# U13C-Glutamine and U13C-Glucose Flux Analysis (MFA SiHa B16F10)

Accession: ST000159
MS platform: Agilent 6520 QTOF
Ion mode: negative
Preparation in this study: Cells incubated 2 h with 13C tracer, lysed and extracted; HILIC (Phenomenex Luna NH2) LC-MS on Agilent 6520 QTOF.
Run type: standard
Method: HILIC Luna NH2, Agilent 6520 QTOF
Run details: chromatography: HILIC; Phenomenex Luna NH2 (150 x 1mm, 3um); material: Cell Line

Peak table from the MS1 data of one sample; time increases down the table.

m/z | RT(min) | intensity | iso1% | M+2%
329.093 | 0.16 | 7.5e2 | - | -
194.936 | 0.18 | 1.7e3 | - | -
293.891 | 0.25 | 7.4e2 | - | -
192.072 | 0.26 | 8.4e2 | - | -
249.028 | 0.30 | 1.4e3 | - | -
318.146 | 0.31 | 8.1e2 | - | -
289.056 | 0.35 | 1.5e3 | - | -
337.894 | 0.38 | 1.3e3 | - | -
465.153 | 0.40 | 1.4e3 | - | -
192.069 | 0.40 | 9.5e2 | - | -
345.090 | 0.40 | 8.8e2 | - | -
212.078 | 0.43 | 9.3e2 | - | -
272.104 | 0.43 | 7.4e2 | - | -
329.094 | 0.45 | 8.7e2 | - | -
409.243 | 0.48 | 8.3e2 | - | -
443.133 | 0.53 | 1.1e3 | - | -
261.056 | 0.53 | 7.4e2 | - | -
395.865 | 0.56 | 8.7e2 | - | -
241.219 | 0.56 | 7.6e2 | - | -
275.108 | 0.58 | 1.6e3 | - | -
261.060 | 0.60 | 9.0e2 | - | -
414.871 | 0.60 | 8.5e2 | - | -
134.971 | 0.60 | 7.6e2 | - | -
356.990 | 0.61 | 1.0e3 | - | -
361.189 | 0.61 | 8.4e2 | - | -
209.068 | 0.63 | 1.3e3 | - | -
272.103 | 0.63 | 8.4e2 | - | -
212.076 | 0.65 | 1.1e3 | - | -
253.021 | 0.66 | 1.1e3 | - | -
465.152 | 0.68 | 1.6e3 | - | -
176.983 | 0.68 | 7.6e2 | - | -
254.906 | 0.70 | 8.8e2 | - | -
389.308 | 0.71 | 1.4e3 | - | -
335.901 | 0.71 | 1.4e3 | - | -
326.030 | 0.71 | 1.4e3 | - | -
466.167 | 0.71 | 8.3e2 | - | -
332.271 | 0.73 | 1.4e3 | - | -
253.017 | 0.75 | 1.2e3 | - | -
199.171 | 0.76 | 8.1e2 | - | -
261.055 | 0.76 | 7.3e2 | - | -
465.161 | 0.83 | 1.7e3 | - | -
227.204 | 0.83 | 9.6e2 | - | -
439.112 | 0.83 | 7.5e2 | - | -
272.101 | 0.90 | 1.1e3 | - | -
967.994 | 0.90 | 8.4e2 | - | -
356.994 | 0.95 | 1.2e3 | - | -
435.085 | 0.96 | 1.2e3 | - | -
233.921 | 0.96 | 1.0e3 | - | -
334.144 | 0.96 | 9.1e2 | - | -
176.928 | 0.96 | 8.7e2 | - | -
325.025 | 1.01 | 1.2e3 | - | -
318.147 | 1.01 | 9.5e2 | - | -
146.027 | 1.05 | 1.7e3 | - | -
393.289 | 1.05 | 8.1e2 | - | -
121.029 | 1.05 | 7.5e2 | - | -
253.018 | 1.06 | 1.2e3 | - | -
212.074 | 1.08 | 8.5e2 | - | -
177.041 | 1.13 | 1.5e3 | - | -
395.866 | 1.13 | 7.3e2 | - | -
327.030 | 1.15 | 9.2e2 | - | -
442.136 | 1.16 | 1.1e3 | - | -
291.100 | 1.18 | 7.4e2 | - | -
261.057 | 1.20 | 1.3e3 | - | -
967.995 | 1.20 | 1.0e3 | - | -
202.052 | 1.20 | 8.6e2 | - | -
233.924 | 1.21 | 9.4e2 | - | -
418.071 | 1.23 | 8.2e2 | - | -
274.055 | 1.23 | 7.4e2 | - | -
727.988 | 1.25 | 7.5e2 | - | -
234.923 | 1.26 | 9.4e2 | - | -
325.033 | 1.28 | 1.3e3 | - | -
253.019 | 1.28 | 1.2e3 | - | -
272.103 | 1.28 | 1.2e3 | - | -
176.929 | 1.28 | 8.5e2 | - | -
304.058 | 1.28 | 7.5e2 | - | -
325.029 | 1.30 | 1.4e3 | - | -
465.168 | 1.35 | 1.8e3 | - | -
329.093 | 1.35 | 1.1e3 | - | -
286.102 | 1.35 | 8.4e2 | - | -
435.082 | 1.36 | 1.4e3 | 38 | -
443.130 | 1.38 | 1.5e3 | - | -
409.240 | 1.40 | 1.0e3 | - | -
234.919 | 1.40 | 8.6e2 | - | -
150.932 | 1.40 | 7.9e2 | - | -
334.144 | 1.41 | 8.5e2 | - | -
227.201 | 1.43 | 1.4e3 | - | -
192.068 | 1.43 | 9.3e2 | - | -
325.029 | 1.45 | 1.3e3 | - | -
234.922 | 1.48 | 1.0e3 | - | -
286.099 | 1.50 | 8.8e2 | - | -
199.167 | 1.50 | 8.0e2 | - | -
439.114 | 1.50 | 7.4e2 | - | -
407.156 | 1.53 | 8.7e2 | - | -
327.029 | 1.53 | 8.7e2 | - | -
209.933 | 1.53 | 8.5e2 | - | -
261.057 | 1.58 | 9.0e2 | - | -
409.235 | 1.60 | 8.5e2 | - | -
386.817 | 1.63 | 7.6e2 | - | -
266.151 | 1.65 | 9.6e2 | - | -
388.815 | 1.65 | 7.5e2 | - | -
600.235 | 1.66 | 1.0e3 | 48 | -
212.076 | 1.70 | 1.0e3 | - | -
209.066 | 1.70 | 9.8e2 | - | -
332.269 | 1.71 | 1.4e3 | - | -
967.998 | 1.71 | 1.2e3 | - | -
176.929 | 1.71 | 8.9e2 | - | -
194.936 | 1.73 | 1.7e3 | - | -
389.307 | 1.73 | 1.7e3 | - | -
261.059 | 1.73 | 9.2e2 | - | -
290.061 | 1.73 | 7.7e2 | - | -
138.018 | 1.73 | 7.3e2 | - | -
256.237 | 1.75 | 8.0e2 | - | -
285.046 | 1.76 | 1.4e3 | - | -
211.075 | 1.80 | 1.8e3 | - | -
442.130 | 1.80 | 1.2e3 | - | -
635.206 | 1.80 | 7.6e2 | 65 | -
806.985 | 1.81 | 1.8e3 | - | -
220.064 | 1.81 | 9.0e2 | - | -
286.102 | 1.81 | 7.5e2 | - | -
364.889 | 1.85 | 7.6e2 | - | -
177.042 | 1.86 | 1.7e3 | - | -
290.064 | 1.86 | 8.3e2 | - | -
334.142 | 1.88 | 1.5e3 | - | -
361.190 | 1.88 | 1.3e3 | - | -
461.279 | 1.88 | 9.3e2 | - | -
291.101 | 1.90 | 1.5e3 | - | -
329.095 | 1.90 | 9.5e2 | - | -
277.121 | 1.90 | 8.6e2 | - | -
494.289 | 1.90 | 8.4e2 | - | -
326.026 | 1.91 | 1.8e3 | - | -
304.062 | 1.91 | 1.8e3 | - | -
331.105 | 1.91 | 1.7e3 | - | -
327.021 | 1.91 | 1.7e3 | - | -
318.149 | 1.91 | 1.4e3 | - | -
489.288 | 1.91 | 1.4e3 | - | -
388.132 | 1.91 | 1.4e3 | - | -
377.183 | 1.91 | 1.0e3 | - | -
312.986 | 1.91 | 9.4e2 | - | -
122.967 | 1.91 | 9.1e2 | - | -
326.031 | 1.93 | 1.7e3 | - | -
234.922 | 1.93 | 1.7e3 | - | -
192.069 | 1.93 | 1.5e3 | - | -
336.896 | 1.93 | 9.4e2 | - | -
402.997 | 1.93 | 8.1e2 | - | -
209.069 | 1.93 | 7.6e2 | - | -
61.989 | 1.93 | 7.4e2 | - | -
347.092 | 1.95 | 1.2e3 | - | -
457.293 | 1.95 | 8.5e2 | - | -
175.163 | 1.95 | 8.3e2 | - | -
339.035 | 1.96 | 1.1e3 | - | -
390.133 | 1.96 | 9.0e2 | - | -
422.111 | 1.96 | 8.0e2 | - | -
350.108 | 1.96 | 7.3e2 | - | -
432.261 | 1.98 | 1.6e3 | - | -
459.303 | 1.98 | 1.1e3 | - | -
581.363 | 1.98 | 8.1e2 | - | -
310.901 | 2.00 | 1.5e3 | - | -
389.122 | 2.00 | 1.3e3 | - | -
463.276 | 2.00 | 9.7e2 | - | -
465.285 | 2.00 | 8.7e2 | - | -
406.246 | 2.00 | 7.8e2 | - | -
333.111 | 2.00 | 7.5e2 | - | -
176.981 | 2.01 | 1.4e3 | - | -
288.067 | 2.01 | 1.4e3 | - | -
607.376 | 2.01 | 1.0e3 | - | -
150.933 | 2.01 | 9.2e2 | - | -
248.047 | 2.01 | 8.0e2 | - | -
359.108 | 2.01 | 7.9e2 | - | -
448.262 | 2.03 | 1.0e3 | - | -
388.138 | 2.03 | 9.8e2 | - | -
196.997 | 2.03 | 9.1e2 | - | -
418.248 | 2.03 | 8.6e2 | - | -
375.150 | 2.03 | 7.9e2 | - | -
490.301 | 2.03 | 7.6e2 | - | -
333.104 | 2.03 | 7.4e2 | - | -
404.236 | 2.05 | 1.1e3 | - | -
250.074 | 2.06 | 9.5e2 | - | -
289.072 | 2.06 | 9.4e2 | - | -
317.094 | 2.06 | 8.8e2 | - | -
643.362 | 2.06 | 7.3e2 | - | -
306.063 | 2.08 | 7.8e2 | - | -
261.126 | 2.10 | 1.2e3 | - | -
329.091 | 2.10 | 8.8e2 | - | -
304.169 | 2.13 | 1.2e3 | - | -
414.252 | 2.13 | 7.3e2 | - | -
404.232 | 2.15 | 1.0e3 | - | -
487.289 | 2.15 | 8.0e2 | - | -
393.102 | 2.18 | 8.7e2 | - | -
275.110 | 2.20 | 1.6e3 | - | -
447.272 | 2.20 | 1.5e3 | - | -
475.299 | 2.20 | 1.5e3 | 42 | 37
345.279 | 2.20 | 1.0e3 | - | -
196.992 | 2.20 | 8.1e2 | - | -
474.282 | 2.20 | 7.9e2 | - | -
390.250 | 2.20 | 7.8e2 | - | -
134.972 | 2.21 | 9.0e2 | - | -
461.292 | 2.23 | 1.6e3 | - | -
473.288 | 2.23 | 1.5e3 | - | -
304.066 | 2.23 | 1.0e3 | - | -
223.130 | 2.23 | 9.9e2 | - | -
